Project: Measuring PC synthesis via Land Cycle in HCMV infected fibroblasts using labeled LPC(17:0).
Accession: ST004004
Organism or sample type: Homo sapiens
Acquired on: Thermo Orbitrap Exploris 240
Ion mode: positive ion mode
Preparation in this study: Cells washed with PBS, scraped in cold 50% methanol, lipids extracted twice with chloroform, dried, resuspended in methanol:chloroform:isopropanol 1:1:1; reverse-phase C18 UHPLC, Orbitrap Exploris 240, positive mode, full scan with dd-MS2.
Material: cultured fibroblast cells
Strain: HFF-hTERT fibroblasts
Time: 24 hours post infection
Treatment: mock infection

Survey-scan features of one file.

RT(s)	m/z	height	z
706	892.8314	4.6e5	1
706	843.6822	1.7e5	1
706	865.7243	1.1e5	-
706	1342.1422	9.7e4	-
706	381.2975	6.8e4	-
706	299.0616	5.9e4	-
707	492.4260	8.5e4	-
708	926.8516	4.8e5	1
708	661.5316	4.4e5	1
708	860.7686	3.7e5	1
708	682.6489	3.2e5	1
708	966.8474	3.2e5	1
708	864.8001	2.9e5	1
708	1572.4293	2.7e5	1
708	696.6646	1.2e5	-
708	722.6799	1.1e5	-
708	713.5447	1.0e5	-
708	918.7014	1.0e5	-
708	1035.8343	9.1e4	1
708	878.8310	8.8e4	-
708	549.4876	8.5e4	-
708	927.8017	7.4e4	-
708	312.3260	7.1e4	-
708	668.6168	6.2e4	-
708	935.7877	6.1e4	-
708	482.4284	5.0e4	-
709	1263.1716	4.6e5	1
709	710.6803	4.4e5	1
709	1027.9728	1.7e5	1
709	914.8157	1.4e5	-
709	728.6665	9.2e4	-
709	948.8343	8.5e4	1
709	363.1566	1.3e5	-
709	1314.1903	1.1e5	-
709	277.1797	6.8e4	-
709	551.5034	5.9e4	-
709	447.1561	5.4e4	-
710	760.6959	4.1e5	1
710	732.6647	3.4e5	1
710	1318.1431	2.3e5	1
710	910.7845	1.9e5	1
710	673.5912	8.5e4	-
710	746.6803	8.3e4	-
710	1022.8160	7.6e4	-
710	451.3612	6.7e4	-
710	472.2174	6.5e4	-
710	646.4734	6.3e4	-
711	904.8314	3.0e5	-
711	711.5469	2.8e5	1
711	371.1011	7.3e4	-
711	415.2115	7.2e4	-
711	718.5305	7.1e4	-
711	663.6112	6.3e4	-
711	1082.9077	5.7e4	-
711	429.2400	5.5e4	-
712	992.8625	3.7e5	1
712	964.8315	2.8e5	1
712	978.8474	2.2e5	-
712	943.7136	2.2e5	1
712	1057.8974	1.1e5	-
712	703.5844	7.2e4	-
712	1004.8629	6.6e4	-
712	443.1846	5.4e4	-
713	869.6981	3.3e5	1
713	815.7095	1.3e5	1
713	610.4098	8.8e4	-
713	335.2792	5.7e4	-
714	890.8155	5.8e5	1
714	894.8469	4.7e5	1
714	996.8000	1.5e5	1
714	743.6442	4.4e5	1
714	772.6955	2.5e5	-
714	799.7146	1.9e5	-
714	789.5758	1.8e5	1
714	730.6492	1.6e5	-
714	575.5030	9.2e4	-
714	852.8005	7.1e4	-
715	697.5889	4.7e5	1
715	692.6340	3.6e5	-
715	1370.1743	3.5e5	1
715	886.7842	2.7e5	1
715	776.7276	2.6e5	1
715	1420.1901	2.2e5	1
715	699.6069	2.2e5	1
715	773.6991	2.1e5	-
715	1365.2190	1.9e5	1
715	631.4817	9.0e4	-
715	806.5662	6.1e4	-
716	678.6175	3.6e5	1
716	1320.1584	3.1e5	1
716	371.3581	3.0e5	-
716	762.7109	2.7e5	1
716	683.5729	2.2e5	1
716	1316.2065	2.0e5	-
716	960.8003	9.4e4	-
716	665.4599	8.7e4	-
716	399.3662	7.5e4	-
716	649.5916	7.4e4	-
716	1332.1581	7.0e4	-
716	835.2374	6.4e4	-
